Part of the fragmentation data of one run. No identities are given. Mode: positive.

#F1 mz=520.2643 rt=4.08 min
[81.0395:6]
[88.0093:5]
[93.0411:5]
[95.0561:10]
[107.0574:9]
[120.0539:7]
[121.0751:6]
[135.0922:8]
[149.1085:5]
[152.0475:14]
[159.0940:6]
[161.1108:5]
[163.1254:6]
[172.9996:7]
[180.0811:6]
[228.0849:18]
[229.0887:6]
[243.1946:5]
[261.2056:13]
[335.2476:100]
[336.2500:26]
[348.2441:5]

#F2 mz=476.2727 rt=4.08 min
[81.0387:6]
[93.0404:5]
[95.0561:7]
[105.0420:3]
[107.0576:5]
[109.0731:5]
[121.0746:5]
[123.0906:3]
[131.0598:5]
[133.0756:4]
[135.0912:6]
[149.1088:5]
[159.0948:3]
[161.1098:3]
[163.1263:3]
[173.1115:4]
[243.1947:4]
[261.2073:6]
[304.2510:4]
[335.2472:100]
[336.2505:27]
[337.2533:3]

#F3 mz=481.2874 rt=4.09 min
[81.0382:1]
[93.0407:1]
[94.0436:1]
[105.0416:1]
[108.0608:1]
[110.0770:1]
[133.0776:1]
[136.0387:2]
[137.0370:1]
[147.0881:1]
[163.1252:1]
[173.1127:1]
[184.0506:1]
[335.2486:4]
[336.2496:3]
[337.2534:11]
[338.2564:2]
[351.1737:1]
[411.2087:2]
[423.2442:1]
[479.2699:5]
[481.2886:100]

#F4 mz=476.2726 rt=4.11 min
[79.0230:4]
[81.0386:9]
[93.0399:9]
[95.0562:13]
[105.0413:4]
[107.0572:9]
[109.0733:7]
[119.0585:5]
[121.0740:9]
[131.0599:5]
[135.0916:7]
[145.0774:5]
[147.0940:5]
[149.1088:9]
[159.0945:4]
[163.1256:4]
[173.1100:4]
[243.1940:4]
[261.2065:9]
[304.2501:7]
[335.2472:100]
[336.2509:28]

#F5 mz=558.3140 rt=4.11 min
[86.0662:6]
[146.9581:57]
[149.1072:3]
[184.0528:11]
[228.0846:3]
[261.2099:3]
[335.2078:23]
[335.2473:16]
[336.2113:5]
[336.2510:6]
[351.1749:4]
[373.2251:8]
[374.2245:2]
[375.2423:100]
[376.2456:25]
[377.2489:3]
[497.2238:3]
[499.2388:65]
[500.2446:12]
[501.2403:3]
[556.2999:2]
[558.3141:17]

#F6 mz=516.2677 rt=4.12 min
[108.9998:5]
[120.0561:5]
[120.9399:6]
[138.0307:9]
[152.0470:8]
[163.9866:9]
[180.0805:5]
[184.0521:100]
[185.0536:5]
[194.9842:5]
[228.0845:19]
[261.2086:5]
[277.2003:4]
[335.2472:28]
[336.2484:5]
[351.1711:5]
[357.2280:6]
[373.2264:17]
[455.2115:18]
[456.2140:5]
[498.2531:6]
[513.2764:5]

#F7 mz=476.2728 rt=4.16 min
[81.0385:8]
[93.0400:8]
[95.0563:10]
[105.0422:5]
[107.0576:5]
[109.0744:4]
[121.0747:7]
[123.0908:3]
[131.0594:5]
[135.0917:7]
[136.0373:4]
[145.0769:4]
[147.0927:6]
[149.1090:7]
[159.0932:4]
[173.1123:4]
[243.1944:4]
[261.2072:10]
[304.2519:5]
[335.2473:100]
[336.2505:23]
[337.2538:4]

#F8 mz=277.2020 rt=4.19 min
[79.0227:9]
[81.0391:6]
[88.0451:9]
[89.0483:6]
[91.0244:13]
[93.0402:23]
[95.0563:8]
[105.0417:15]
[106.0572:10]
[107.0588:12]
[117.0439:7]
[119.0591:10]
[121.0750:10]
[133.0749:9]
[145.0777:7]
[147.0932:9]
[151.0876:10]
[163.0893:16]
[257.2515:22]
[274.2593:18]
[275.2630:100]
[277.2028:17]

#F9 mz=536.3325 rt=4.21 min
[86.0659:4]
[104.0787:19]
[124.9738:4]
[184.0527:100]
[185.0558:7]
[228.0853:2]
[500.3105:2]
[518.3202:14]
[519.3237:4]
[534.3157:5]

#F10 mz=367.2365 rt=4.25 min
[91.0227:2]
[95.0182:1]
[95.0546:2]
[105.0412:4]
[107.0588:2]
[109.0003:2]
[109.0717:3]
[119.0613:1]
[149.1091:3]
[154.9196:2]
[159.0985:1]
[184.0572:2]
[195.0794:3]
[202.0940:1]
[221.0963:2]
[247.0703:3]
[275.1855:2]
[333.1745:2]
[349.2274:2]
[365.1548:2]
[365.2196:36]
[367.2352:100]

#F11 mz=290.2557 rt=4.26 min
[81.0361:3]
[88.0453:16]
[91.0259:2]
[93.0391:3]
[95.0194:2]
[95.0556:5]
[107.0210:4]
[107.0563:2]
[117.0426:3]
[118.0589:9]
[119.0598:3]
[122.0556:4]
[131.0575:3]
[133.0750:3]
[135.0550:2]
[136.9077:2]
[145.0767:3]
[163.0899:2]
[242.2317:100]
[243.2345:17]
[272.2454:6]
[290.2543:36]

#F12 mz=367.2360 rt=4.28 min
[81.0384:2]
[91.0249:2]
[105.0444:2]
[107.0577:4]
[109.0013:2]
[109.0749:3]
[119.0566:4]
[131.0605:3]
[149.0710:2]
[155.0829:2]
[155.9764:2]
[171.0934:2]
[177.1052:2]
[187.1290:2]
[195.0795:3]
[217.1891:2]
[245.1728:2]
[277.1984:2]
[349.1634:2]
[365.1495:3]
[365.2195:51]
[367.2364:100]

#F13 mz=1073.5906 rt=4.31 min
[166.0278:22]
[180.0806:18]
[184.0421:21]
[202.0526:13]
[228.0852:49]
[256.0810:54]
[257.0846:13]
[264.1088:11]
[274.0930:14]
[288.1093:79]
[289.1128:14]
[292.1055:14]
[306.1209:100]
[307.1248:14]
[310.1176:17]
[324.1331:61]
[417.3086:14]
[435.3201:22]
[453.3328:18]
[636.3920:9]
[836.4974:9]
[1037.5643:11]

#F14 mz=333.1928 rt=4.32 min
[83.0576:2]
[91.0254:3]
[93.0400:4]
[95.0588:3]
[105.0401:3]
[107.0587:3]
[111.0158:2]
[119.0569:3]
[123.0549:3]
[147.0945:3]
[149.0384:2]
[173.1086:3]
[191.1252:2]
[213.0910:2]
[315.1805:3]
[317.1975:2]
[323.1605:2]
[331.1496:2]
[333.1923:100]

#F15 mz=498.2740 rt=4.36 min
[109.0020:25]
[120.0548:25]
[127.0131:12]
[138.0298:52]
[156.0436:12]
[166.0278:43]
[180.0799:37]
[184.0434:20]
[202.0498:13]
[228.0851:100]
[229.0889:14]
[246.0962:11]
[256.0815:40]
[274.0920:8]
[306.1208:21]
[324.1291:12]
[336.2502:9]
[337.0255:8]
[354.2614:30]
[355.2636:13]
[479.2582:11]
[495.2682:11]

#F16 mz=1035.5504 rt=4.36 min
[120.0536:4]
[180.0789:5]
[184.0509:8]
[202.0523:4]
[220.0632:4]
[228.0844:7]
[256.0832:8]
[274.0951:4]
[288.1109:8]
[292.1031:8]
[306.1205:13]
[310.1165:7]
[324.1326:32]
[325.1359:4]
[435.3229:5]
[436.3228:4]
[453.3320:8]
[730.4571:5]
[744.4487:4]
[977.5488:6]
[978.5521:4]
[1035.5515:100]

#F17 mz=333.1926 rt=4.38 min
[67.0218:5]
[81.0354:5]
[105.0405:8]
[107.0559:10]
[123.0512:5]
[123.0905:9]
[134.0784:6]
[145.0757:5]
[147.0925:8]
[149.1059:7]
[151.0888:10]
[177.1048:5]
[181.0652:5]
[217.0736:5]
[259.1862:6]
[269.1266:4]
[271.1943:6]
[315.1778:7]
[317.1912:9]
[331.0973:5]
[331.1717:6]
[333.1919:100]

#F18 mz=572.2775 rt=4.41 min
[127.0062:4]
[184.0543:7]
[185.0775:25]
[186.0814:4]
[228.0840:7]
[249.0176:7]
[277.0136:40]
[278.0184:6]
[279.0297:3]
[333.0786:3]
[336.0901:52]
[337.0923:10]
[338.0901:4]
[345.0769:3]
[401.1471:4]
[451.1989:4]
[469.2122:12]
[470.2167:5]
[528.2852:100]
[529.2893:39]
[530.2872:9]
[572.2851:4]

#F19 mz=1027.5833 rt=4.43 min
[152.0472:19]
[180.0447:14]
[180.0812:32]
[198.0569:15]
[216.0684:16]
[228.0843:37]
[234.0803:19]
[246.0963:10]
[256.0813:40]
[264.1076:15]
[288.1097:42]
[306.1211:81]
[307.1249:13]
[324.1327:100]
[325.1361:16]
[435.3201:20]
[453.3305:12]
[758.4677:10]
[866.4930:10]
[884.5009:24]
[885.5038:11]
[973.5497:15]

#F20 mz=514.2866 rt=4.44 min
[109.0007:17]
[120.0541:29]
[127.0126:12]
[138.0296:37]
[152.0474:51]
[166.0272:34]
[180.0446:24]
[180.0818:43]
[184.0520:74]
[198.0559:14]
[202.0517:10]
[216.0685:14]
[228.0844:100]
[229.0869:16]
[246.0966:12]
[256.0807:43]
[288.1102:14]
[292.1043:11]
[306.1203:24]
[324.1325:16]
[435.3196:13]
[453.3327:11]

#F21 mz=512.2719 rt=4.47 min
[109.0008:25]
[120.0543:32]
[127.0127:16]
[138.0296:42]
[152.0470:43]
[166.0270:28]
[166.0639:20]
[180.0450:22]
[180.0801:28]
[184.0415:12]
[198.0572:13]
[216.0680:15]
[228.0846:100]
[229.0867:13]
[246.0969:15]
[256.0816:34]
[274.0918:11]
[288.1091:12]
[306.1204:14]
[336.2506:14]
[435.3210:16]
[453.3310:19]

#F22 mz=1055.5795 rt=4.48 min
[138.0300:14]
[166.0278:19]
[180.0810:29]
[184.0399:19]
[202.0518:13]
[228.0848:32]
[256.0820:40]
[264.1082:12]
[288.1095:42]
[306.1213:82]
[307.1245:13]
[324.1330:100]
[325.1361:17]
[435.3199:22]
[453.3318:17]
[758.4665:12]
[776.4772:16]
[866.4890:12]
[884.5005:18]
[885.5045:11]
[959.5347:15]
[977.5446:12]

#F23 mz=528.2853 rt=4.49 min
[109.0003:23]
[120.0544:34]
[127.0132:18]
[138.0305:85]
[156.0426:8]
[166.0276:68]
[180.0809:56]
[181.0835:7]
[184.0406:34]
[202.0515:22]
[206.0630:8]
[228.0850:100]
[229.0879:17]
[246.0965:15]
[256.0816:46]
[257.0860:9]
[264.1082:9]
[288.1100:22]
[306.1217:30]
[324.1321:24]
[435.3195:13]
[453.3311:12]

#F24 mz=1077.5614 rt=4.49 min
[166.0284:5]
[180.0825:4]
[184.0462:4]
[202.0493:4]
[228.0844:10]
[246.0972:3]
[256.0826:9]
[288.1090:9]
[289.1143:3]
[292.1025:3]
[306.1217:14]
[307.1258:3]
[324.1330:21]
[325.1369:8]
[435.3209:4]
[637.3925:3]
[1017.5388:8]
[1018.5398:4]
[1061.6130:5]
[1062.6206:3]
[1075.5493:3]
[1077.5616:100]

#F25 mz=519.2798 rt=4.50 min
[109.0002:19]
[120.0548:33]
[127.0129:22]
[138.0302:24]
[152.0473:73]
[166.0280:23]
[180.0450:28]
[180.0803:56]
[184.0519:57]
[198.0567:19]
[202.0518:12]
[216.0685:22]
[228.0857:100]
[229.0868:19]
[246.0955:18]
[256.0814:45]
[264.1082:11]
[266.0496:10]
[288.1093:25]
[306.1220:29]
[324.1313:17]
[335.2480:20]

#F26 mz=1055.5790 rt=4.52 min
[138.0311:17]
[166.0270:19]
[180.0804:40]
[184.0403:20]
[202.0517:22]
[228.0850:36]
[256.0813:41]
[264.1093:16]
[288.1096:59]
[292.1028:14]
[306.1204:90]
[307.1296:17]
[310.1149:16]
[324.1324:100]
[325.1362:14]
[435.3190:26]
[453.3315:28]
[776.4739:22]
[884.4971:17]
[959.5342:18]
[977.5427:23]
[978.5487:16]

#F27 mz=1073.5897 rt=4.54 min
[120.0544:8]
[138.0303:14]
[166.0276:21]
[180.0809:29]
[184.0397:19]
[202.0521:19]
[228.0849:33]
[246.0963:8]
[256.0815:36]
[264.1086:12]
[274.0931:7]
[288.1097:36]
[306.1211:60]
[307.1245:11]
[324.1329:100]
[325.1360:19]
[419.3235:10]
[435.3188:8]
[620.3939:15]
[621.3981:6]
[868.5048:10]
[943.5397:9]

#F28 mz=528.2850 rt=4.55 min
[109.0005:24]
[119.0588:11]
[120.0546:32]
[127.0130:16]
[138.0304:67]
[156.0421:9]
[166.0279:51]
[167.0310:8]
[180.0812:46]
[184.0432:28]
[202.0512:22]
[206.0629:9]
[228.0846:100]
[229.0885:13]
[246.0967:14]
[256.0813:45]
[264.1086:9]
[288.1095:21]
[306.1209:24]
[324.1336:16]
[435.3195:14]
[453.3291:11]

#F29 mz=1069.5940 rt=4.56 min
[152.0473:28]
[180.0452:19]
[180.0813:31]
[198.0568:28]
[216.0687:21]
[228.0844:36]
[256.0819:39]
[264.1082:14]
[288.1098:47]
[306.1213:85]
[307.1245:14]
[324.1325:100]
[325.1356:19]
[435.3195:23]
[453.3314:16]
[650.4056:13]
[776.4759:11]
[866.4909:15]
[884.5003:30]
[885.5027:16]
[973.5497:21]
[991.5627:16]

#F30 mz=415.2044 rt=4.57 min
[93.0388:3]
[95.0560:4]
[107.0578:11]
[115.0280:2]
[117.0431:4]
[119.0588:100]
[120.0613:5]
[133.0390:4]
[135.0550:17]
[135.0920:2]
[184.0567:3]
[277.2001:3]
[412.2677:4]
[413.2800:3]

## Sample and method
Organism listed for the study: Several mushrooms species
Mass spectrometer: impact HD
Setting: wild collected, mushroom festival, rural
Extract: methanol
Material: mushroom fruiting body tissue
Data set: Mount Pisgah Mushrooms 2019 Samples
